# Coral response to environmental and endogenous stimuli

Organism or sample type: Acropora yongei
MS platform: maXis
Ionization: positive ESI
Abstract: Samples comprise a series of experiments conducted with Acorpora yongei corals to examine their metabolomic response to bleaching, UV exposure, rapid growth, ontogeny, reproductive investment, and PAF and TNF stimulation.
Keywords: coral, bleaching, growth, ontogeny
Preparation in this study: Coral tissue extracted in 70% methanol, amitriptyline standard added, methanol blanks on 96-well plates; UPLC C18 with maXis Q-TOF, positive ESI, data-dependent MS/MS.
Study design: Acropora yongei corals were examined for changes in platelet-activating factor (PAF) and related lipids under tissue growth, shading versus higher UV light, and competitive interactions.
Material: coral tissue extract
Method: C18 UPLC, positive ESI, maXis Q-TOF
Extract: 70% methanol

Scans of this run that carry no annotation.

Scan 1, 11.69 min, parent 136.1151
mass: 121.090,120.082,106.068,136.113,134.098,104.051,103.057,122.094,107.071,93.059,96.048,91.069,104.064,90.122
I: 100,48,34,28,19,9,6,5,5,4,4,4,4,3

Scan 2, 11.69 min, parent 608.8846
mass: 200.953,270.978,135.007,226.954,243.942,158.963,435.162,362.922,205.901,229.929,409.151,606.414,488.854,607.328
I: 100,41,38,27,12,11,11,11,11,10,10,10,10,10

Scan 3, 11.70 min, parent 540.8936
mass: 200.953,135.005,226.951,270.974,129.986,150.132,271.275,137.058,158.967,537.624,499.823,132.995,197.976,268.965
I: 100,75,44,31,25,20,19,19,18,18,17,16,16,16

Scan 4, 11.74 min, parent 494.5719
mass: 494.567,135.003,277.144,220.099,226.891,158.967,382.193,349.242,363.787,365.132,195.067,457.337,430.195,492.265
I: 100,17,6,6,5,5,5,5,5,5,4,4,4,4

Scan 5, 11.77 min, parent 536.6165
mass: 536.613,129.987,158.965,200.954,226.947,132.990,408.787,534.273,265.965,166.971,197.966,329.180,229.112,249.107
I: 100,18,18,17,14,12,10,10,10,10,9,9,9,9

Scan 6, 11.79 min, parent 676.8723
mass: 404.914,270.978,336.927,226.952,200.949,265.964,362.925,474.939,472.905,406.954,401.940,469.942,407.979,431.395
I: 100,49,47,38,32,27,23,19,19,18,15,14,12,12

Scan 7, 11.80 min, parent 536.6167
mass: 536.610,226.951,129.988,197.973,254.138,534.373,282.281,326.912,188.147,312.864,158.967,299.303,298.912,424.823
I: 100,44,27,26,22,17,17,17,16,15,15,15,14,14

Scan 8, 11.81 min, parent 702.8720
mass: 226.952,362.924,294.939,158.967,227.958,451.879,265.932,570.851,699.592,270.982,411.900,661.488,699.534,501.354
I: 100,29,15,8,7,7,6,6,6,6,6,6,6,5

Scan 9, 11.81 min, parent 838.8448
mass: 430.918,226.951,362.925,498.893,294.936,499.938,227.956,498.977,174.128,118.068,177.140,319.019,137.104,835.707
I: 100,68,53,32,21,15,12,11,11,11,11,11,10,10

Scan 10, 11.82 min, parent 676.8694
mass: 200.954,336.924,270.977,135.003,226.952,404.917,265.964,291.933,446.838,242.920,540.820,268.942,337.928,295.059
I: 100,74,52,31,29,24,22,21,19,18,18,17,17,16

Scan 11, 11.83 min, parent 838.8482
mass: 362.926,430.916,226.953,158.966,136.115,294.939,498.909,176.148,270.980,159.974,135.005,310.921,529.043,150.129
I: 100,95,65,48,39,31,26,17,16,15,15,14,13,13

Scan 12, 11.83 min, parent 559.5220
mass: 559.518,158.966,216.920,132.990,270.014,148.940,175.035,219.034,200.954,268.294,287.959,140.964,308.913,226.945
I: 100,11,7,6,5,5,5,5,5,5,5,5,5,5

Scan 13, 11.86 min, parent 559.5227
mass: 559.516,158.966,226.951,120.988,543.425,348.870,297.344,253.137,273.103,381.045,557.427,439.015,557.357,557.453
I: 100,11,7,4,3,3,3,3,3,3,3,3,3,3

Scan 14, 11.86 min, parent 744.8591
mass: 200.954,336.925,270.975,265.966,362.938,135.006,742.533,679.541,226.954,532.890,268.972,406.960,158.969,407.140
I: 100,67,52,48,38,33,30,29,29,22,21,20,20,20

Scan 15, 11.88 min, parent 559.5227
mass: 559.517,226.954,216.932,158.966,218.919,258.891,230.926,200.957,140.957,414.137,193.082,384.905,434.886,443.358
I: 100,15,7,6,4,4,4,4,4,3,3,3,3,3

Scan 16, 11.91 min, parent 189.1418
mass: 134.097,149.121,159.089,135.106,171.102,150.124,173.105,174.114,121.091,147.101,149.158,175.128,160.118,172.078
I: 100,34,21,21,13,12,12,12,12,11,11,11,10,10

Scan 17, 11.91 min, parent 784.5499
mass: 122.098,123.094,124.089,265.967,607.386,448.936,664.456,310.907,430.911,446.939,294.947,663.463,200.950,242.936
I: 100,34,30,24,19,17,16,15,15,14,13,12,12,12

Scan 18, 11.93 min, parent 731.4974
mass: 686.441,687.443,688.448,728.484,226.951,607.395,729.516,329.028,727.152,150.135,608.396,266.952,719.851,727.485
I: 100,79,55,31,27,21,18,13,12,12,12,12,12,12

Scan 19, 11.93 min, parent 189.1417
mass: 134.098,149.123,160.112,189.142,161.114,156.086,135.099,145.079,148.115,160.097,147.095,133.078,144.079,150.129
I: 100,79,34,27,26,16,15,14,14,14,13,11,11,11

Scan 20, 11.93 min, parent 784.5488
mass: 122.099,226.952,362.928,446.901,663.483,608.401,447.906,663.455,310.933,378.914,397.215,336.935,394.890,140.967
I: 100,39,28,27,27,23,20,20,19,19,18,18,18,18

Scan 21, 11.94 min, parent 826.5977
mass: 164.145,226.951,352.903,420.884,165.152,362.937,488.905,336.931,164.101,431.899,473.228,472.916,687.448,231.131
I: 100,31,23,21,20,18,17,16,16,15,15,14,14,14

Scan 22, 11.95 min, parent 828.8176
mass: 164.146,362.923,135.008,226.954,430.912,498.893,420.875,285.014,122.099,706.891,135.106,465.214,540.909,559.534
I: 100,55,40,37,31,29,24,22,22,21,21,20,19,19

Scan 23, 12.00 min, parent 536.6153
mass: 536.615,158.965,129.986,197.082,265.975,150.130,495.294,298.918,226.953,227.953,123.041,249.110,504.286,283.283
I: 100,30,21,21,18,17,16,16,15,15,15,15,15,14

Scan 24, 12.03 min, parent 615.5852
mass: 615.584,226.954,265.964,225.110,613.594,226.184,135.005,268.945,392.879,123.052,158.967,280.140,160.970,249.147
I: 100,29,17,16,15,14,14,14,13,13,13,12,12,12

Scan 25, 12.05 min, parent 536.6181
mass: 536.614,129.989,265.964,197.973,158.960,534.600,368.914,135.008,407.200,331.158,333.956,426.791,336.926,200.950
I: 100,28,25,22,16,16,15,14,13,13,13,13,12,12

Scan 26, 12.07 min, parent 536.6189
mass: 536.612,129.991,534.356,265.966,200.948,208.887,357.167,158.966,305.203,298.915,198.995,292.236,281.287,363.799
I: 100,28,18,17,16,16,16,15,14,13,13,13,13,12

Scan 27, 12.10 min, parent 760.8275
mass: 226.951,294.938,420.885,200.954,352.901,216.926,158.968,663.468,430.925,623.519,286.913,475.943,557.057,618.842
I: 100,38,29,29,27,25,23,23,20,20,19,17,17,17

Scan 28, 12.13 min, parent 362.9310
mass: 158.965,361.151,226.947,123.079,179.145,187.146,159.969,307.103,90.981,361.216,211.130,233.032,291.090,180.151
I: 100,26,22,16,16,16,15,15,13,13,12,12,12,12

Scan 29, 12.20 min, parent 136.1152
mass: 121.090,120.082,136.112,106.067,122.093,134.096,91.058,94.068,104.058,119.069,93.072,110.059,107.075,92.050
I: 100,68,63,44,33,32,11,8,7,6,6,5,5,5

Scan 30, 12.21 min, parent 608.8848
mass: 200.953,226.951,158.964,336.926,135.002,132.992,298.910,201.958,270.943,274.024,150.977,404.924,242.944,243.938
I: 100,34,33,23,13,13,12,12,12,12,12,11,11,11

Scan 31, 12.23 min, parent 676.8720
mass: 336.928,404.911,270.977,226.949,200.951,265.962,472.901,337.934,632.093,333.943,474.924,367.153,364.215,531.836
I: 100,64,46,43,37,29,28,21,17,16,15,15,15,15

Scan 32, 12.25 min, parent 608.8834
mass: 200.953,135.005,270.976,158.964,226.954,336.927,96.920,606.892,240.982,265.967,607.319,337.932,356.869,159.974
I: 100,27,24,17,16,12,11,10,10,10,10,10,10,9

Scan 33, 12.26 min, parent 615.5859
mass: 615.581,226.952,278.897,123.048,296.164,469.964,315.219,408.884,548.352,286.962,430.941,270.980,436.931,90.978
I: 100,44,20,19,19,18,18,18,18,18,18,17,17,16

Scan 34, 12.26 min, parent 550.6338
mass: 550.631,193.120,313.175,137.010,278.942,159.003,200.953,395.019,135.005,280.999,158.966,404.914,209.048,434.152
I: 100,18,15,14,14,13,13,13,12,12,11,11,10,10

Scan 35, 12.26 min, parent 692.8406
mass: 226.950,158.964,216.925,294.936,270.975,430.911,283.262,200.950,352.899,267.270,135.003,312.987,307.148,519.503
I: 100,57,48,46,41,33,25,25,25,24,24,23,22,22

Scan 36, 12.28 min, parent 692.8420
mass: 226.951,284.914,216.924,200.956,352.898,266.988,478.847,623.539,417.941,434.901,336.963,403.159,268.946,423.890
I: 100,28,26,25,24,17,15,15,13,13,13,13,12,12

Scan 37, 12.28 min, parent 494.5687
mass: 494.564,279.122,158.966,452.507,241.045,428.809,135.002,176.064,289.166,191.107,200.951,429.246,325.820,424.792
I: 100,16,16,16,15,14,13,13,12,12,12,11,10,10

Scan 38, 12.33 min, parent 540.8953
mass: 200.954,135.004,226.954,129.992,199.110,270.983,268.936,158.964,501.809,132.992,199.070,407.148,239.132,306.125
I: 100,27,21,15,13,12,12,11,10,10,9,9,9,8

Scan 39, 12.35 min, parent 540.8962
mass: 200.953,129.987,135.002,268.942,265.963,270.980,239.961,243.942,404.290,203.029,537.616,226.950,310.945,158.961
I: 100,29,24,22,21,15,14,14,13,12,12,12,12,12

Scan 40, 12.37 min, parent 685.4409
mass: 685.437,158.966,200.953,216.922,274.872,256.958,345.098,398.084,438.802,226.954,255.149,265.961,300.020,417.250
I: 100,26,25,19,18,18,18,17,16,16,15,15,15,15

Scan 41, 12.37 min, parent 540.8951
mass: 200.956,226.958,135.006,270.982,158.967,129.988,271.980,262.900,132.992,505.319,221.969,413.255,133.981,175.038
I: 100,46,36,28,26,20,19,18,17,16,16,15,15,15

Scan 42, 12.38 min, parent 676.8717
mass: 200.953,336.928,270.981,268.943,226.951,266.971,493.260,310.170,339.137,158.964,463.207,226.816,201.959,317.922
I: 100,36,32,21,21,13,11,11,11,11,10,10,9,9

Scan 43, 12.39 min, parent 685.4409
mass: 685.436,226.953,270.982,294.933,423.173,135.006,683.430,262.955,216.922,230.929,200.948,234.934,265.961,393.045
I: 100,27,24,23,22,18,15,14,12,12,12,12,12,12

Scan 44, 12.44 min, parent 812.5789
mass: 150.130,151.132,270.980,404.911,430.921,469.931,226.953,336.924,200.955,401.938,431.930,158.969,446.939,472.904
I: 100,19,18,18,14,13,13,11,10,10,10,9,8,8

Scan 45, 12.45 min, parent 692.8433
mass: 226.951,158.967,336.930,270.981,362.924,502.872,216.926,129.984,487.113,338.961,304.970,407.996,449.898,338.342
I: 100,45,42,29,26,22,21,20,20,19,18,18,18,18

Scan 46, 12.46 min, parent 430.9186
mass: 158.965,226.952,107.969,317.120,204.086,247.251,159.997,315.146,178.999,137.858,311.300,333.240,229.226,249.145
I: 100,67,11,10,9,9,9,9,8,8,8,8,7,7

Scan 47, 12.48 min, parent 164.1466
mass: 135.105,134.098,149.121,120.084,148.113,121.089,108.083,136.108,160.120,122.088,119.079,118.064,107.090,150.130
I: 100,59,30,25,15,13,12,12,7,7,7,7,6,6

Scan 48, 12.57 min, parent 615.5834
mass: 615.580,613.324,613.388,336.921,139.151,218.922,445.090,158.969,320.953,499.427,439.073,575.335,129.994,150.130
I: 100,19,17,16,16,16,16,15,15,15,14,14,14,14

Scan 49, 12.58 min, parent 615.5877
mass: 615.581,201.092,158.964,226.955,322.892,345.000,394.910,613.368,414.867,460.846,612.381,216.916,136.130,258.914
I: 100,15,14,13,12,12,12,12,12,12,12,11,11,11

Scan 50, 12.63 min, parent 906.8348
mass: 430.914,226.951,498.905,362.923,200.957,566.887,867.134,737.897,294.939,269.125,678.286,364.934,244.978,338.964
I: 100,55,34,31,27,17,15,14,13,13,13,12,12,12

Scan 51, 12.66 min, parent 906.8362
mass: 362.924,226.951,430.913,498.905,431.920,566.885,270.986,330.094,268.979,294.935,567.899,189.140,90.976,401.933
I: 100,87,82,67,46,41,27,25,23,20,20,18,18,18

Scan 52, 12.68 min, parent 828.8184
mass: 226.951,420.880,158.965,294.944,422.881,197.971,218.925,515.883,266.959,421.906,164.146,558.876,216.925,541.914
I: 100,45,39,27,27,26,19,19,19,18,18,18,17,17

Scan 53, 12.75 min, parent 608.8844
mass: 200.954,270.978,226.952,265.965,336.926,135.005,337.935,588.048,216.930,129.991,271.005,275.053,287.050,222.906
I: 100,47,45,30,30,22,14,13,13,13,12,12,12,12

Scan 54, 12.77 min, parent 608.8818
mass: 200.953,135.006,226.955,158.964,336.923,129.990,201.954,270.980,556.850,606.443,269.936,337.919,228.958,271.176
I: 100,49,34,30,27,23,22,20,15,14,14,13,12,12

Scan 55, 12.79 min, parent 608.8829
mass: 200.954,336.927,226.953,135.004,266.969,158.955,265.962,514.893,159.039,407.101,377.964,341.163,129.986,366.903
I: 100,43,22,16,15,14,13,11,10,10,9,9,9,9

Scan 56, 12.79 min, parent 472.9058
mass: 135.004,134.025,471.343,200.952,471.278,270.083,172.115,130.996,203.069,226.956,385.300,129.990,137.002,139.113
I: 100,24,24,21,20,17,17,16,16,16,16,15,14,14

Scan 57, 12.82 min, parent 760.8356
mass: 226.952,420.885,354.899,218.920,362.936,270.982,158.967,419.903,488.910,495.816,354.026,758.549,216.930,336.922
I: 100,33,27,22,21,20,20,18,18,18,17,17,16,16

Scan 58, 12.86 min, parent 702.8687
mass: 226.951,430.918,362.927,294.937,158.966,464.947,254.961,364.929,700.602,140.957,142.934,397.226,200.953,426.889
I: 100,17,15,12,10,5,4,4,4,4,4,4,4,4

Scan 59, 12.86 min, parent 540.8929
mass: 200.953,135.004,270.979,129.987,216.924,123.046,226.954,279.121,202.992,266.974,197.971,305.216,158.969,265.960
I: 100,68,37,17,11,11,10,10,10,10,10,10,9,9

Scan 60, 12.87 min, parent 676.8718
mass: 200.953,336.925,226.951,270.979,158.962,135.003,404.915,129.990,362.923,265.957,405.006,268.957,275.007,406.971
I: 100,63,55,39,35,31,25,20,15,14,13,13,13,12

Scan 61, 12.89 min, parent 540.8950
mass: 200.953,135.004,158.967,270.978,226.954,369.247,283.293,132.993,136.009,129.991,244.978,130.989,336.981,203.103
I: 100,31,28,17,13,12,12,10,9,9,9,8,8,7

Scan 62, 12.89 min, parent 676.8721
mass: 336.926,270.982,472.906,404.922,200.954,540.894,474.940,265.967,226.951,158.964,252.135,537.900,362.943,573.326
I: 100,32,32,31,24,21,20,20,19,17,15,14,14,14

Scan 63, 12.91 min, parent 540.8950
mass: 200.953,135.002,158.967,129.987,270.975,145.077,202.010,432.212,178.986,336.923,227.963,366.926,308.022,537.617
I: 100,57,23,23,22,15,15,14,13,13,13,12,12,12

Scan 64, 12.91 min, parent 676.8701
mass: 200.953,270.982,336.928,226.954,265.958,294.934,228.961,197.975,211.093,514.907,193.082,404.929,332.906,378.909
I: 100,50,41,27,24,15,14,13,13,12,12,12,11,11

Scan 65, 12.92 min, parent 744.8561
mass: 336.927,226.953,472.904,404.922,540.895,498.901,270.978,401.940,608.884,404.711,437.045,406.966,244.991,627.930
I: 100,72,69,65,35,31,29,27,26,25,24,23,22,20

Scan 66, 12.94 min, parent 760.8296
mass: 226.952,420.894,362.938,216.921,490.867,336.935,200.950,228.143,352.899,660.834,422.865,218.922,230.965,440.864
I: 100,56,41,40,35,34,29,25,23,20,19,17,17,16

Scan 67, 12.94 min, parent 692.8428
mass: 226.955,158.965,200.952,362.925,270.980,218.916,352.901,336.917,227.958,215.053,278.892,329.248,430.904,446.961
I: 100,46,35,34,30,24,23,21,20,19,18,18,16,16

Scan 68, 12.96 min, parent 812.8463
mass: 150.129,540.878,472.905,226.950,336.925,430.908,270.978,542.927,151.131,404.911,608.888,634.890,424.257,678.891
I: 100,34,33,32,26,24,18,17,15,14,13,13,11,11

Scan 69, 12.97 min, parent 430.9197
mass: 158.966,226.951,90.976,159.975,429.291,150.129,151.133,322.165,192.979,311.300,362.254,227.950,261.044,305.863
I: 100,42,13,10,8,7,6,6,6,6,5,5,5,5

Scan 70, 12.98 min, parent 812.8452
mass: 150.128,472.904,540.891,226.951,336.926,474.944,265.970,608.881,404.922,135.108,676.868,242.920,362.923,365.941
I: 100,40,40,30,19,18,18,17,16,15,14,13,11,10

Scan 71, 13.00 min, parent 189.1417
mass: 149.120,134.097,148.113,135.099,146.092,159.087,187.136,150.149,130.962,148.855,122.008,174.122,175.127,133.845
I: 100,79,41,25,20,20,18,17,15,15,14,14,14,13

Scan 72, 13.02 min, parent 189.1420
mass: 134.098,149.120,150.123,119.074,189.142,135.102,107.089,159.089,176.145,161.118,146.092,158.086,174.107,148.110
I: 100,33,16,14,13,12,11,10,10,10,10,9,9,9

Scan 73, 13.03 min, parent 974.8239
mass: 430.914,226.953,566.894,498.901,362.931,634.867,294.946,354.887,876.858,147.003,242.929,540.889,462.384,573.168
I: 100,52,46,34,33,33,24,18,18,16,16,16,16,16

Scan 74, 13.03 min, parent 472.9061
mass: 135.004,200.954,129.988,158.961,156.982,222.948,174.957,228.975,201.954,360.015,136.113,132.967,310.934,162.940
I: 100,65,38,25,20,19,18,18,17,17,17,16,16,16

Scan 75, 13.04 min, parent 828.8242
mass: 226.952,556.865,362.938,558.853,624.847,498.904,216.921,420.890,488.869,447.928,419.002,629.065,150.131,557.884
I: 100,41,32,31,31,26,24,23,23,21,20,19,18,18

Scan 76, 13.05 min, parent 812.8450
mass: 150.129,226.953,540.888,472.899,608.875,469.921,474.945,158.967,676.857,200.956,610.920,702.847,541.902,404.913
I: 100,59,54,46,32,31,30,26,25,22,22,19,19,18

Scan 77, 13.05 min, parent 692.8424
mass: 226.952,216.923,158.965,336.931,200.951,690.423,294.936,352.897,362.920,218.923,363.933,570.869,135.012,244.984
I: 100,60,43,38,36,30,29,28,25,25,22,21,20,18

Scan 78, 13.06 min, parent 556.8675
mass: 226.951,216.925,158.965,200.951,218.922,336.939,522.288,283.896,404.922,412.849,383.207,384.927,434.892,273.103
I: 100,44,35,25,19,19,19,18,18,17,16,16,15,15

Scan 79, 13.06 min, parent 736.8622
mass: 226.953,430.916,158.965,472.893,242.926,200.967,336.922,420.882,667.581,394.880,294.928,377.026,362.927,530.852
I: 100,43,36,27,18,17,16,16,16,14,14,14,13,13

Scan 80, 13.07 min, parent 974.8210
mass: 430.913,226.951,498.904,362.925,566.888,634.872,158.964,499.899,702.862,270.978,567.877,342.935,227.946,703.853
I: 100,58,53,41,33,33,28,14,13,12,12,11,10,9

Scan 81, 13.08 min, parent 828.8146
mass: 226.951,158.965,362.920,430.908,352.903,608.882,354.894,420.886,294.946,472.904,609.001,150.132,184.077,366.905
I: 100,59,52,44,34,31,29,22,22,19,18,18,18,18

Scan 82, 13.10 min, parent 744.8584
mass: 336.927,226.953,200.953,404.919,158.964,472.901,337.932,362.928,378.912,540.893,201.956,582.875,493.125,216.936
I: 100,55,49,41,16,15,12,10,9,9,8,7,6,6

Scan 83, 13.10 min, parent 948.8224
mass: 608.872,226.952,540.887,472.904,404.909,336.929,200.959,158.970,542.932,430.917,786.822,362.928,474.953,227.963
I: 100,88,45,43,42,36,31,26,26,23,22,22,21,17

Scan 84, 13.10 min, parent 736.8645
mass: 226.952,158.965,430.912,702.867,362.922,498.896,566.880,227.957,404.918,294.944,634.879,378.899,106.955,472.890
I: 100,39,34,32,32,30,21,19,14,14,12,11,11,10

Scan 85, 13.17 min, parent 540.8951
mass: 200.953,226.953,158.968,135.002,376.854,201.961,262.922,318.895,504.809,306.895,539.272,404.925,154.927,242.939
I: 100,22,18,9,8,7,7,7,7,6,6,6,6,6

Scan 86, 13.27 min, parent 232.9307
mass: 158.931,140.918,198.917,132.906,134.922,115.886,178.970,166.930,194.958,160.884,118.909,199.930,202.883,189.884
I: 100,56,26,23,22,22,19,19,18,18,17,17,17,17

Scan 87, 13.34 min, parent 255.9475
mass: 158.929,140.919,112.925,185.928,216.930,203.921,177.911,180.902,176.941,144.914,144.950,190.925,192.940,138.946
I: 100,70,37,33,25,22,21,21,20,20,20,19,19,19

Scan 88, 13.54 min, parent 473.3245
mass: 473.323,223.063,207.069,200.061,143.008,199.902,315.810,415.332,429.315,304.671,185.921,350.209,411.823,354.962
I: 100,44,29,27,19,19,18,18,17,17,16,16,16,14

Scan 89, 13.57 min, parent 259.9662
mass: 200.927,218.939,236.946,254.961,147.974,198.918,159.954,237.939,177.911,204.930,234.938,180.897,161.915,152.933
I: 100,67,55,52,26,26,21,21,20,20,20,19,18,18

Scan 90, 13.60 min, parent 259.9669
mass: 200.926,236.949,218.939,198.918,134.938,116.936,253.968,225.950,192.952,201.928,101.952,134.923,243.910,132.975
I: 100,74,49,25,17,16,15,15,14,14,14,14,13,13

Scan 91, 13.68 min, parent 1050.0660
mass: 129.054,943.996,897.988,757.765,884.572,905.637,927.654,221.077,942.612,1005.928,771.717,915.583,917.529,1007.955
I: 100,19,16,14,14,14,13,13,11,11,9,9,8,6
